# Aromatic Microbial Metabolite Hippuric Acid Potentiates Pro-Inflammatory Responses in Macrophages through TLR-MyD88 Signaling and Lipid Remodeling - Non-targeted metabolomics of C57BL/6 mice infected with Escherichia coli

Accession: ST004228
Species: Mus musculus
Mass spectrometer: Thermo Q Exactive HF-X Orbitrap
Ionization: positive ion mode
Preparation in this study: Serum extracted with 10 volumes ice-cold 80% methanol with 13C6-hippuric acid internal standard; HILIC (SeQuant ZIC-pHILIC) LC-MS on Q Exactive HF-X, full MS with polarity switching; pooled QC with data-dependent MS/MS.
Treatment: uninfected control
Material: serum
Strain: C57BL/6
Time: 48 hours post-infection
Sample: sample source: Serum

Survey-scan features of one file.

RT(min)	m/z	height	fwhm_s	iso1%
11.17	111.008	7.5e5	12	-
11.17	176.966	4.9e5	13	-
11.17	256.031	4.4e5	11	-
11.17	212.066	4.4e5	10	-
11.17	465.945	4.2e5	9	-
11.17	52.515	2.8e5	12	-
11.17	155.071	2.5e5	84	-
11.17	193.991	2.4e5	16	-
11.19	149.024	6.4e6	53	-
11.19	139.003	2.2e6	11	-
11.19	331.008	1.9e6	10	11
11.19	147.029	1.5e6	12	-
11.19	193.035	1.4e6	9	-
11.19	307.008	8.3e5	11	-
11.19	584.820	6.8e5	12	-
11.19	195.002	6.5e5	52	-
11.19	157.014	5.7e5	11	-
11.19	175.024	5.6e5	11	-
11.19	297.057	4.6e5	12	-
11.19	408.855	4.2e5	18	-
11.19	265.981	3.5e5	12	-
11.19	332.005	3.2e5	13	-
11.19	168.990	2.6e5	7	-
11.19	426.914	2.6e5	10	-
11.19	52.515	2.5e5	11	-
11.19	245.991	2.4e5	9	-
11.19	586.815	2.4e5	13	-
11.21	353.939	8.2e5	46	-
11.21	387.948	3.5e5	7	-
11.21	88.233	2.5e5	22	-
11.23	369.962	8.6e5	30	-
11.23	352.948	2.4e5	7	-
11.25	176.968	8.8e5	26	-
11.25	58.065	4.9e5	7	-
11.25	248.022	4.2e5	6	-
11.25	133.028	3.4e5	7	-
11.25	95.997	3.2e5	17	-
11.25	176.991	3.1e5	12	-
11.27	158.961	2.4e6	38	-
11.27	176.967	1.1e6	21	-
11.27	337.935	3.4e5	9	-
11.27	308.992	3.4e5	8	-
11.27	88.233	3.1e5	109	-
11.27	176.979	2.7e5	43	-
11.27	122.097	2.5e5	104	-
11.28	528.900	3.6e6	144	-
11.28	194.002	4.0e5	16	-
11.30	104.098	9.0e5	6	-
11.30	253.965	3.4e5	35	-
11.30	111.081	2.3e5	126	-
11.32	176.978	3.6e5	33	-
11.32	736.542	3.0e5	9	-
11.32	169.123	2.4e5	108	-
11.34	354.940	7.8e5	53	-
11.34	69.137	6.7e5	15	-
11.34	193.993	5.0e5	33	-
11.36	105.104	1.8e6	13	-
11.36	239.968	6.5e5	38	-
11.36	415.932	3.6e5	44	-
11.36	104.417	3.4e5	13	-
11.36	411.919	3.3e5	10	-
11.36	103.799	3.1e5	12	-
11.38	58.065	1.2e6	8	-
11.38	176.991	3.2e5	15	-
11.38	59.073	3.1e5	8	-
11.40	113.166	1.5e6	13	-
11.40	282.992	3.0e5	25	-
11.41	60.081	1.5e6	17	-
11.41	112.158	1.4e6	15	-
11.41	114.161	8.5e5	13	-
11.41	176.975	8.0e5	27	-
11.41	740.708	4.1e5	11	-
11.41	315.942	3.5e5	54	-
11.41	131.118	2.5e5	9	-
11.43	704.864	1.1e6	56	-
11.43	113.158	3.3e5	13	-
11.43	716.052	2.8e5	7	-
11.43	536.886	2.6e5	58	-
11.45	550.869	6.6e5	35	-
11.47	90.055	2.9e5	18	-
11.47	712.839	2.9e5	8	-
11.49	104.116	1.3e6	7	-
11.49	314.944	3.2e5	147	-
11.49	157.989	2.4e5	71	-
11.51	59.061	4.9e6	10	-
11.51	265.112	9.6e5	18	-
11.51	176.968	7.8e5	26	-
11.51	122.072	4.6e5	20	-
11.51	132.102	3.7e5	42	-
11.51	300.202	2.3e5	72	-
11.53	194.004	3.6e5	35	-
11.53	193.993	3.6e5	15	-
11.66	59.061	4.7e6	11	-
11.66	736.357	3.0e5	10	-
11.71	212.091	4.5e5	24	-
11.75	308.092	1.4e6	10	-
11.77	175.145	3.4e6	12	9
11.77	726.847	2.6e5	14	-
11.79	122.081	5.7e6	35	-
11.79	194.085	5.4e6	28	-
11.79	212.090	6.4e5	25	-
11.79	309.166	4.9e5	18	-
11.79	186.161	3.6e5	65	-
11.85	140.156	2.6e5	16	-
11.90	151.626	7.9e5	14	-
11.90	652.258	2.7e5	9	-
11.94	62.060	5.2e6	6	-
11.94	176.967	5.7e5	24	-
11.96	118.087	5.5e6	42	-
11.96	147.113	2.5e6	11	5
12.00	193.994	2.6e5	16	-
12.00	713.624	2.3e5	10	-
12.02	219.995	3.2e5	283	-
12.09	204.148	2.4e5	14	-
12.09	357.250	2.4e5	17	-
12.11	194.085	4.8e6	6	-
12.11	59.061	4.8e6	6	-
12.11	681.905	2.8e5	6	-
12.13	170.093	4.0e6	18	-
12.13	162.164	5.0e5	12	23
12.15	176.967	5.2e5	33	-
12.18	151.097	1.8e6	81	-
12.20	59.061	5.2e6	6	-
12.20	172.134	2.1e6	10	-
12.20	126.103	1.4e6	37	-
12.24	194.004	2.8e5	53	-
12.30	84.081	2.5e5	17	-
12.32	212.090	4.5e5	26	-
12.32	109.076	4.4e5	60	-
12.37	100.112	2.5e5	43	-
12.39	59.061	5.3e6	10	-
12.41	193.993	2.6e5	32	-
12.43	122.081	5.8e6	21	-
12.45	194.085	5.4e6	21	-
12.45	176.968	5.1e5	36	-
12.45	212.090	4.8e5	27	-
12.49	212.099	9.5e5	8	-
12.49	194.001	5.7e5	9	-
12.50	59.061	4.7e6	12	-
12.50	552.846	9.3e5	149	-
12.50	176.968	6.6e5	10	-
12.50	193.994	3.3e5	38	-
12.52	172.134	2.3e6	21	-
12.54	198.954	3.2e6	34	-
12.60	156.077	5.1e6	14	-
12.64	118.087	5.6e6	41	-
12.64	171.096	7.5e5	61	-
12.66	194.085	5.5e6	12	-
12.66	191.140	2.0e6	10	9
12.66	86.097	5.4e5	23	-
12.66	172.097	3.0e5	129	-
12.67	124.087	1.2e6	62	-
12.73	212.091	4.6e5	14	-
12.79	59.061	5.1e6	8	3
12.81	115.087	2.1e6	7	7
12.82	134.101	9.3e5	14	-
12.82	212.090	5.2e5	25	-
12.82	176.967	4.4e5	59	-
12.84	165.088	1.9e6	15	-
12.84	70.065	4.1e5	15	-
12.84	485.026	3.1e5	14	-
12.86	115.087	2.1e6	7	7
12.86	256.176	2.5e5	168	-
12.88	123.595	3.0e5	10	-
12.92	118.087	6.0e6	19	-
12.92	59.061	5.4e6	9	-
12.92	88.076	4.7e6	19	-
12.92	246.182	2.9e6	12	13
12.92	72.081	2.0e6	24	4
12.94	130.087	9.3e5	18	-
12.94	212.091	6.5e5	10	-
12.94	176.968	5.3e5	14	-
12.94	193.994	2.7e5	8	-
12.94	194.003	2.3e5	20	-
12.96	165.088	2.7e6	7	-
12.96	137.071	1.8e6	6	-
12.96	91.054	1.5e6	315	-
12.96	84.081	3.9e5	15	-
12.99	61.040	1.6e6	16	-
13.01	194.085	6.0e6	16	-
13.01	189.135	2.0e6	15	7
13.09	165.088	3.7e6	8	-
13.11	137.071	4.3e6	16	7
13.15	194.085	5.4e6	11	-
13.15	59.061	5.2e6	9	-
13.15	172.134	2.4e6	34	-
13.15	260.172	1.8e6	14	11
13.15	176.976	4.6e5	47	-
13.16	88.076	4.9e6	35	-
13.16	683.377	2.4e5	12	-
13.18	156.081	2.3e5	8	-
13.26	550.882	7.6e5	125	-
13.28	212.090	5.3e5	21	-
13.30	122.081	6.0e6	10	-
13.30	194.085	5.9e6	8	-
13.30	165.088	5.6e6	17	-
13.30	172.134	2.2e6	7	-
13.35	174.113	2.3e5	136	-
13.43	170.093	4.3e6	8	-
13.43	172.134	2.2e6	11	-
